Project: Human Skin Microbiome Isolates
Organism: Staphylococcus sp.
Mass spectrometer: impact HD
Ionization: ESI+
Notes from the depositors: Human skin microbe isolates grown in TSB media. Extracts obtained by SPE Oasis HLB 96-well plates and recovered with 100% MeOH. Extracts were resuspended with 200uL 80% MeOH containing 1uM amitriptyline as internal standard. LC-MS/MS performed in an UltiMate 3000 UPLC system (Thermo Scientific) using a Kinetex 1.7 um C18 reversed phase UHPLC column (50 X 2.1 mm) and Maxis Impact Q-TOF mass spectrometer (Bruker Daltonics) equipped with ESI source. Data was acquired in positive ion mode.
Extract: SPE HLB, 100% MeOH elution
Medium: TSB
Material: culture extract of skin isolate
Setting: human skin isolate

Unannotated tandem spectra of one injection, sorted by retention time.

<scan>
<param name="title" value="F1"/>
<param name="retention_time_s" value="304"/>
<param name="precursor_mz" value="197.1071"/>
<peak_mz>70.0267 71.0320 72.0426 96.0458 98.0259 100.0412 124.0819 130.9747 132.9300 137.0444 141.1106 153.0407 154.0479 155.0538 169.1091 197.1076</peak_mz>
<intensity>60 5 19 7 65 10 32 10 5 10 21 16 100 9 46 30</intensity>
</scan>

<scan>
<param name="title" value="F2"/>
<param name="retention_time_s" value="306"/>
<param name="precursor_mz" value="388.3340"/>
<peak_mz>130.9752 148.9878 247.0281 255.2156 256.2226 269.2312 270.2363 388.3303</peak_mz>
<intensity>14 6 7 24 6 100 29 5</intensity>
</scan>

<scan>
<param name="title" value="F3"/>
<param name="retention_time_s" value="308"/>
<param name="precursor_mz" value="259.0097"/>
<peak_mz>82.9457 98.9434 100.9563 112.9585 116.9535 130.9732 148.9850 166.9507 166.9982 184.9643</peak_mz>
<intensity>6 14 5 6 5 100 52 6 19 10</intensity>
</scan>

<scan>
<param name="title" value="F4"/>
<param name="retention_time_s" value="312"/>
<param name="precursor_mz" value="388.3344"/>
<peak_mz>70.0253 85.0654 88.0404 114.0611 115.0049 130.9719 132.0732 133.0762 150.0876 283.2491 284.2533 285.2554 388.3328</peak_mz>
<intensity>3 2 6 13 3 2 70 7 6 100 23 3 14</intensity>
</scan>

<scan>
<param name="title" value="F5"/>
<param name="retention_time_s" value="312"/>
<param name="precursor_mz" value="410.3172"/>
<peak_mz>114.0606 130.9732 132.0736 133.0780 136.9025 154.9184 172.9294 228.9652 246.9790 410.3179</peak_mz>
<intensity>5 5 62 3 4 4 3 3 4 100</intensity>
</scan>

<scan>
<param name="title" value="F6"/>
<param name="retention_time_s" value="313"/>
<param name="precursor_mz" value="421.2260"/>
<peak_mz>98.9410 112.9608 130.9724 141.0629 146.9543 148.9866 166.9982 221.0359 246.9688 274.9120 290.9223 321.1306 322.1343 331.9407 419.1753 421.2267</peak_mz>
<intensity>16 18 100 8 32 54 15 38 7 9 9 69 8 9 47 69</intensity>
</scan>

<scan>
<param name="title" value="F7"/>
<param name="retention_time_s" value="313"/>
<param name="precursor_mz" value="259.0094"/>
<peak_mz>82.9430 112.9616 130.9728 148.9858 166.9536 166.9985</peak_mz>
<intensity>10 5 100 43 12 15</intensity>
</scan>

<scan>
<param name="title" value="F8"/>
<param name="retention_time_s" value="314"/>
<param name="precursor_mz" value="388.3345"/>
<peak_mz>70.0262 88.0411 114.0601 130.9740 132.0729 133.0738 150.0859 176.9874 225.0274 283.2487 284.2526 388.3320</peak_mz>
<intensity>3 7 10 3 55 5 11 2 3 100 22 15</intensity>
</scan>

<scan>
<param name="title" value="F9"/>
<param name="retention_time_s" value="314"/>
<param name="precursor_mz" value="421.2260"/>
<peak_mz>98.9416 100.9592 112.9596 130.9729 146.9541 148.9850 166.9988 203.0222 221.0362 311.9385 319.0842 321.1313 329.9426 332.9248 373.9496 393.9623 413.9642 419.1790 421.2223</peak_mz>
<intensity>12 12 26 100 34 28 30 21 48 9 10 86 10 10 9 9 9 39 63</intensity>
</scan>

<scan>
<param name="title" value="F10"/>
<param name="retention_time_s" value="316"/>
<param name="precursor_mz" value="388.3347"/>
<peak_mz>70.0262 81.0351 88.0402 114.0596 130.9718 132.0734 133.0760 150.0872 283.2488 284.2527 285.2579 299.0477 388.3353</peak_mz>
<intensity>3 2 4 5 3 62 6 8 100 13 3 3 14</intensity>
</scan>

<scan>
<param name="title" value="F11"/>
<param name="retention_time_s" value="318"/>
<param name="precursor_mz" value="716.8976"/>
<peak_mz>84.0452 86.0608 129.0743 176.0149 187.1220 194.9809 199.1647 201.1034 203.0651 219.0621 229.0983 231.0625 232.0639 243.1273 247.0580 258.0907 284.1473 286.1258 300.1454 302.1073 318.1011 342.1875 399.1279 401.1957 417.1367 419.2092 433.1299 523.4699</peak_mz>
<intensity>8 19 16 12 8 100 10 34 10 8 11 20 9 7 23 10 9 11 11 13 15 8 9 7 17 20 11 16</intensity>
</scan>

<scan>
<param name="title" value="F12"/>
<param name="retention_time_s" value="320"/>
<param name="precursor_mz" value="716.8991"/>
<peak_mz>86.0601 129.0713 148.0152 161.0670 176.0139 194.9817 201.1026 219.0602 229.1008 231.0620 243.1294 247.0571 258.0913 274.1073 284.1461 286.1262 299.2460 300.1415 302.1059 302.1604 318.0992 399.1287 417.1374 419.2070 422.2809 433.1302 523.4670 524.4659</peak_mz>
<intensity>35 17 14 11 28 100 36 8 11 58 11 52 12 8 12 18 8 15 13 9 11 8 16 18 8 16 12 8</intensity>
</scan>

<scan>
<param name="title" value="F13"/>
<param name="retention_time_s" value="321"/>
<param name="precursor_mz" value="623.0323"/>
<peak_mz>269.9222 287.9331 289.9289 331.9430 351.9498 373.9557 393.9633 413.9703 415.9664 455.9830 457.9789 475.9892 477.9845 478.9832 540.0041 541.0056 558.0143 623.0314</peak_mz>
<intensity>4 4 6 11 7 4 21 11 13 18 6 21 39 5 100 8 29 87</intensity>
</scan>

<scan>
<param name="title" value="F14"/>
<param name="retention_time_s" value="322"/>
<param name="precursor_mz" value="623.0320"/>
<peak_mz>125.9620 269.9229 287.9322 289.9295 290.9136 291.9268 311.9355 329.9478 331.9427 333.9389 351.9505 353.9447 373.9559 393.9628 395.9591 413.9698 415.9663 455.9819 457.9773 475.9894 477.9849 478.9833 540.0032 541.0062 558.0140 623.0312</peak_mz>
<intensity>4 5 4 8 5 4 4 4 15 5 11 5 4 27 5 16 16 21 7 24 41 5 100 9 33 91</intensity>
</scan>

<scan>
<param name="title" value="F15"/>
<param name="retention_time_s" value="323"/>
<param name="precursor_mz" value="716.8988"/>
<peak_mz>86.0601 129.0728 176.0132 187.1226 189.0675 194.9809 201.1032 229.0988 231.0615 232.0675 247.0570 258.0910 286.1248 302.1021 318.0974 385.2000 399.1287 401.2017 417.1353 419.2106 420.2268 433.1353 523.4732 524.4715 530.2251 550.3724 550.5218 577.5178</peak_mz>
<intensity>13 13 19 14 10 100 19 12 36 7 31 12 11 13 15 7 7 7 12 9 6 22 13 8 7 9 7 11</intensity>
</scan>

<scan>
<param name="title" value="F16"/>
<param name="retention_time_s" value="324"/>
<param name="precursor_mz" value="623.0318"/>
<peak_mz>125.9626 269.9227 287.9329 289.9301 290.9131 329.9460 331.9432 351.9503 353.9462 373.9552 393.9626 395.9607 413.9698 415.9661 455.9820 457.9768 475.9890 477.9854 540.0041 541.0061 558.0152 623.0317</peak_mz>
<intensity>3 4 4 8 5 4 10 9 4 4 22 4 15 13 19 6 21 38 100 9 31 80</intensity>
</scan>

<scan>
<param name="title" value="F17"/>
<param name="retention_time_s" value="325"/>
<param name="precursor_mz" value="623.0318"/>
<peak_mz>125.9619 245.9193 269.9223 287.9352 289.9299 290.9135 291.9247 329.9489 331.9427 333.9398 351.9498 352.9339 353.9463 373.9552 393.9638 395.9591 413.9699 415.9657 455.9814 457.9782 475.9885 477.9843 478.9857 540.0037 541.0053 558.0150 559.0162 623.0311</peak_mz>
<intensity>4 3 4 4 7 5 4 4 12 5 8 4 5 5 25 5 15 16 20 7 23 39 4 100 10 33 4 79</intensity>
</scan>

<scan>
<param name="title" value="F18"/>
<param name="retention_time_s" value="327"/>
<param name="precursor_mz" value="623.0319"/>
<peak_mz>269.9212 287.9353 289.9304 290.9148 291.9258 329.9475 331.9429 351.9507 353.9449 373.9559 393.9637 395.9613 413.9699 415.9643 455.9817 457.9786 475.9890 477.9843 478.9800 540.0035 541.0058 558.0139 623.0316</peak_mz>
<intensity>5 4 7 5 4 4 13 8 5 6 24 5 16 13 19 6 22 39 4 100 9 32 83</intensity>
</scan>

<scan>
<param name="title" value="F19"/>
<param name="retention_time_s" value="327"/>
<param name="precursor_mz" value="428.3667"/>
<peak_mz>130.9725 135.0882 309.2654 310.2692 311.2794 428.3685</peak_mz>
<intensity>3 2 100 29 2 12</intensity>
</scan>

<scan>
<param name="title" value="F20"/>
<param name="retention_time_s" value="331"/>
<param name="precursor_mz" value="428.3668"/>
<peak_mz>81.0313 83.0482 93.0359 97.0663 135.0911 309.2664 310.2702 311.2793 428.3677</peak_mz>
<intensity>5 4 4 4 5 100 27 4 11</intensity>
</scan>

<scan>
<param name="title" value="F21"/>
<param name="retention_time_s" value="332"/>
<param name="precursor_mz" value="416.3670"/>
<peak_mz>283.2487 284.2522 297.2662 298.2687 299.2728 416.3678</peak_mz>
<intensity>50 13 100 22 3 7</intensity>
</scan>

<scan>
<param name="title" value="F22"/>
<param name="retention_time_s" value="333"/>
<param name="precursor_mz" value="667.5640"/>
<peak_mz>70.0259 113.0395 115.0551 116.0403 133.0690 159.0498 219.1951 237.2031 238.2102 283.2475 311.2825 312.2864 333.2744 351.2924 352.2775 353.2802 369.3021 370.3047 387.3119 411.3557 665.5847 667.5630</peak_mz>
<intensity>6 9 100 17 5 7 5 7 8 5 9 5 10 58 34 10 47 17 8 5 19 35</intensity>
</scan>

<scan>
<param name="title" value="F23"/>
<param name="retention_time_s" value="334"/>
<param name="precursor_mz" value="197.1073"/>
<peak_mz>70.0256 98.0261 100.0418 124.0828 137.0434 153.0389 154.0477 155.0515 169.1086 179.0959 180.0740 197.1063</peak_mz>
<intensity>26 53 8 17 9 6 100 6 26 5 6 24</intensity>
</scan>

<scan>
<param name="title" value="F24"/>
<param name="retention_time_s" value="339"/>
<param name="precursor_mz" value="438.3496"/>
<peak_mz>132.0734 133.0770 283.2536 438.3485</peak_mz>
<intensity>77 8 2 100</intensity>
</scan>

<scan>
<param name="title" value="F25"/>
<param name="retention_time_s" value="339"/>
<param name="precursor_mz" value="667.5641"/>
<peak_mz>70.0261 113.0404 115.0559 116.0395 116.0570 133.0653 141.0364 159.0511 237.2025 264.2641 283.2500 305.2819 311.2842 333.2802 334.2892 349.2757 351.2910 352.2738 353.2806 369.3023 370.3063 371.3008 387.3160 388.3200 664.4703 665.4731 665.5759 667.5642</peak_mz>
<intensity>6 5 100 17 11 4 5 5 5 4 5 4 13 11 4 4 61 30 9 42 12 5 8 4 5 5 5 35</intensity>
</scan>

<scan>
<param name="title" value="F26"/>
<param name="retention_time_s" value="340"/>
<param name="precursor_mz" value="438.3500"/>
<peak_mz>88.0418 114.0585 132.0731 133.0766 438.3507</peak_mz>
<intensity>4 5 57 7 100</intensity>
</scan>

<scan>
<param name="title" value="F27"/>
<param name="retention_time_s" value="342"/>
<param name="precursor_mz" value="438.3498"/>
<peak_mz>132.0735 133.0754 154.9823 228.9600 309.2684 323.2863 438.3499</peak_mz>
<intensity>54 6 5 5 6 4 100</intensity>
</scan>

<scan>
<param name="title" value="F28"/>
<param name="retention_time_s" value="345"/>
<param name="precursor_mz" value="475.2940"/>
<peak_mz>251.0294 252.0332 269.0421 307.0968 308.1010 311.2821 363.1621 364.1648 473.3214</peak_mz>
<intensity>91 10 3 100 24 7 81 16 4</intensity>
</scan>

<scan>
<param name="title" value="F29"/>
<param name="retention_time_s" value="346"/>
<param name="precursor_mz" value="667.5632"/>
<peak_mz>70.0263 95.0508 114.0285 115.0554 116.0395 116.0587 133.0700 135.0879 159.0509 237.2042 283.2493 305.2802 306.2736 311.2809 333.2800 334.2821 351.2891 352.2810 353.2807 369.3026 370.2996 387.3130 664.4716 665.5831 667.5618</peak_mz>
<intensity>7 3 3 100 12 9 8 3 9 6 7 6 4 10 14 6 62 37 5 49 14 7 4 9 58</intensity>
</scan>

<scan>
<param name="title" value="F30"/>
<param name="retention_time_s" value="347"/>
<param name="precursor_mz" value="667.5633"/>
<peak_mz>70.0257 109.0684 115.0555 116.0391 116.0582 133.0686 141.0374 157.0730 159.0495 219.1962 237.2026 283.2449 311.2792 333.2785 334.2801 351.2910 352.2819 353.2768 369.3022 370.3032 387.3115 652.4535 665.5822 667.5623</peak_mz>
<intensity>9 3 100 12 7 14 6 3 9 3 11 5 10 17 3 60 34 10 48 12 7 4 8 43</intensity>
</scan>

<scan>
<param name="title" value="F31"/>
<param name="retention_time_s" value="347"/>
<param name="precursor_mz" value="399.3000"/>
<peak_mz>283.2477 284.2568 311.2817 340.3559 399.3016</peak_mz>
<intensity>13 5 7 5 100</intensity>
</scan>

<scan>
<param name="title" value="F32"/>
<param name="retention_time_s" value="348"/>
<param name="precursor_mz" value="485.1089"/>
<peak_mz>283.2538 485.1058</peak_mz>
<intensity>6 100</intensity>
</scan>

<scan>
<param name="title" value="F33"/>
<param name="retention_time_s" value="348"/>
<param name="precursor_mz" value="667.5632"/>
<peak_mz>70.0264 113.0392 115.0559 116.0396 116.0594 133.0685 141.0369 159.0505 237.2038 283.2532 305.2850 309.2817 311.2814 312.2847 333.2807 351.2905 352.2763 353.2759 363.1641 369.3023 370.3021 371.2895 371.3105 387.3148 388.3140 665.5823 667.5620</peak_mz>
<intensity>14 3 100 16 5 3 5 9 9 10 3 3 6 4 11 49 42 14 4 45 13 3 4 6 3 7 41</intensity>
</scan>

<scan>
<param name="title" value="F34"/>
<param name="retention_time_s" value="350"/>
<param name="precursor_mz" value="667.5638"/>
<peak_mz>70.0253 113.0397 115.0555 116.0404 133.0710 137.1061 159.0515 237.2039 254.2327 283.2481 309.2755 311.2806 333.2817 334.2823 351.2908 352.2806 353.2806 369.3016 370.3060 387.3192 411.3487 519.2594 665.5790 667.5641</peak_mz>
<intensity>5 2 100 25 8 3 8 7 2 6 3 9 11 4 50 31 11 35 11 5 2 2 10 36</intensity>
</scan>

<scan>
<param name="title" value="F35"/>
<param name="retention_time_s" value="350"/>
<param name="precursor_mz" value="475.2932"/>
<peak_mz>147.0894 161.1090 251.0306 252.0309 253.0340 269.0439 307.0963 308.1009 309.1019 311.2849 363.1618 364.1665 365.1663 420.2267</peak_mz>
<intensity>2 2 92 20 2 2 100 22 3 2 72 21 3 4</intensity>
</scan>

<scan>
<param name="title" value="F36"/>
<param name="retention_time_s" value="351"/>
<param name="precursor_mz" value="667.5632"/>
<peak_mz>70.0261 71.0306 115.0552 116.0392 116.0602 133.0684 135.0896 141.0384 159.0524 237.2064 254.2353 283.2481 284.2562 305.2793 311.2826 333.2786 335.2880 351.2894 352.2782 353.2790 363.1692 369.3009 370.3037 371.2918 387.3131 647.5604 665.5839 667.5626</peak_mz>
<intensity>6 3 100 16 9 5 3 5 7 6 3 15 3 5 14 20 3 65 36 9 6 52 15 3 13 3 6 65</intensity>
</scan>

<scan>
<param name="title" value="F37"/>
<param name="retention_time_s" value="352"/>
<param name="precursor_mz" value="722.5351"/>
<peak_mz>109.0684 299.2452 300.2503 301.2492 313.2608 325.2683 326.2950 327.2791 328.2874 523.4686 537.4861 538.4865 549.4941 550.5178 551.5187 552.5195 578.5245</peak_mz>
<intensity>2 54 12 2 3 3 49 41 5 4 5 5 3 100 50 10 2</intensity>
</scan>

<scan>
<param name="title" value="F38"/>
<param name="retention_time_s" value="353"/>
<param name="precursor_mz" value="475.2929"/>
<peak_mz>174.9908 251.0301 252.0330 253.0436 307.0973 308.1000 309.1012 311.2831 325.1053 363.1624 364.1650 365.1650 419.2251</peak_mz>
<intensity>3 100 18 2 98 30 5 6 4 67 18 6 4</intensity>
</scan>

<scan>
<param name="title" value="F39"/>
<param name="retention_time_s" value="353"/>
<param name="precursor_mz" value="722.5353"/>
<peak_mz>123.0875 194.9807 299.2457 300.2488 325.2648 326.2953 327.2806 328.2817 523.4664 524.4675 537.4892 538.4892 549.4793 550.5170 551.5201 552.5219 687.4888</peak_mz>
<intensity>2 4 49 6 3 49 34 11 5 3 6 3 3 100 47 10 3</intensity>
</scan>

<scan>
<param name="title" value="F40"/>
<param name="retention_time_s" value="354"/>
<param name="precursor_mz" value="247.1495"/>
<peak_mz>107.0295 116.9398 120.0500 124.0569 131.0217 148.0599 153.0391 154.0473 165.0885 172.0879 181.0775</peak_mz>
<intensity>19 6 43 100 6 28 8 39 9 8 5</intensity>
</scan>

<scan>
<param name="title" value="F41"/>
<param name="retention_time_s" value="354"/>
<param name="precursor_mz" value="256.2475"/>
<peak_mz>69.0342 88.0402 100.0444 102.0602 116.0747 256.2468</peak_mz>
<intensity>3 10 6 11 5 100</intensity>
</scan>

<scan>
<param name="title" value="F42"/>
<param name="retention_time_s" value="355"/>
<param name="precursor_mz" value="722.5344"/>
<peak_mz>194.9804 299.2447 300.2482 308.2822 325.2621 326.2946 327.2792 328.2823 523.4766 537.4833 538.4981 549.4803 550.5170 551.5222 552.5255 687.4987</peak_mz>
<intensity>5 34 9 3 2 43 37 7 2 6 3 2 100 44 8 2</intensity>
</scan>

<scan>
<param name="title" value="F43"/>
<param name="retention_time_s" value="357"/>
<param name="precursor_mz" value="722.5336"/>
<peak_mz>194.9809 299.2441 300.2488 308.2815 326.2933 327.2780 328.2816 523.4677 537.4874 538.4919 549.4938 550.5170 551.5197 552.5233</peak_mz>
<intensity>2 42 12 2 57 31 5 3 4 3 3 100 50 7</intensity>
</scan>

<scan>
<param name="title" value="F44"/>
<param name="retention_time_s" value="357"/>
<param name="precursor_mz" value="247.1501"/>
<peak_mz>98.0274 103.0204 120.0502 124.0573 125.0616 148.0600 154.0467 158.9508 165.0864 245.1078</peak_mz>
<intensity>10 8 24 100 7 32 23 8 9 5</intensity>
</scan>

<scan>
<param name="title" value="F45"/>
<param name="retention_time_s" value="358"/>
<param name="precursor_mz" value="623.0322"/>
<peak_mz>289.9290 290.9146 291.9257 331.9431 351.9495 353.9453 373.9574 393.9628 413.9700 415.9662 455.9810 457.9802 475.9891 477.9849 478.9822 540.0038 541.0069 558.0154 623.0319</peak_mz>
<intensity>6 4 4 13 8 4 4 22 14 13 19 5 21 37 4 100 8 33 87</intensity>
</scan>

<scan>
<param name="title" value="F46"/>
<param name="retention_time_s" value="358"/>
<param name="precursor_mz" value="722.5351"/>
<peak_mz>123.0866 299.2452 300.2491 308.2823 325.2656 326.2933 327.2792 328.2879 523.4682 537.4796 549.4890 550.5173 551.5211 552.5231 687.4940</peak_mz>
<intensity>3 36 9 3 3 45 27 8 4 3 3 100 45 8 3</intensity>
</scan>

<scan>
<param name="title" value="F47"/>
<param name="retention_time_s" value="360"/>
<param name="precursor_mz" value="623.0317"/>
<peak_mz>269.9215 287.9350 289.9283 290.9130 331.9433 351.9494 353.9445 373.9537 393.9628 395.9605 413.9698 415.9644 455.9821 457.9770 475.9899 477.9852 540.0037 541.0049 558.0142 623.0309</peak_mz>
<intensity>4 4 6 4 12 8 5 4 19 4 12 13 20 5 22 37 100 10 30 83</intensity>
</scan>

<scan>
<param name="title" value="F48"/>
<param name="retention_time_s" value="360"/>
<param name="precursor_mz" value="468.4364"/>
<peak_mz>85.0308 102.0583 123.0893 212.2162 311.2818 312.2874 328.3112 329.3091 368.3438 369.3472 370.3503 394.3613 468.4377</peak_mz>
<intensity>3 13 4 4 78 23 14 4 100 37 4 4 44</intensity>
</scan>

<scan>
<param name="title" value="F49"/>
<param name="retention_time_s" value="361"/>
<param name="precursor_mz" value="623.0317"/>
<peak_mz>289.9297 291.9253 331.9431 351.9494 393.9631 395.9583 413.9691 415.9661 455.9820 457.9767 475.9897 477.9846 540.0038 541.0068 558.0139 623.0318</peak_mz>
<intensity>6 4 10 7 20 4 12 13 17 6 20 35 100 10 29 88</intensity>
</scan>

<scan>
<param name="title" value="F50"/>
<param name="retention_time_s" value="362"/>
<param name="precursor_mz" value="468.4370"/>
<peak_mz>84.0434 85.0281 86.0311 102.0590 111.0356 128.0767 184.1476 311.2830 312.2851 328.3106 368.3430 369.3495 370.3510 468.4368</peak_mz>
<intensity>4 6 4 12 4 4 4 74 19 18 100 32 8 53</intensity>
</scan>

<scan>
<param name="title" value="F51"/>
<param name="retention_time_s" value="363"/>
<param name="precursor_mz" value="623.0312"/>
<peak_mz>125.9621 269.9219 287.9333 289.9279 311.9331 329.9489 331.9425 351.9507 353.9472 393.9622 395.9576 413.9690 415.9646 455.9824 457.9769 475.9882 477.9846 540.0033 541.0043 558.0145 623.0316</peak_mz>
<intensity>5 5 4 6 4 4 12 9 5 22 4 14 13 19 6 24 33 100 10 32 87</intensity>
</scan>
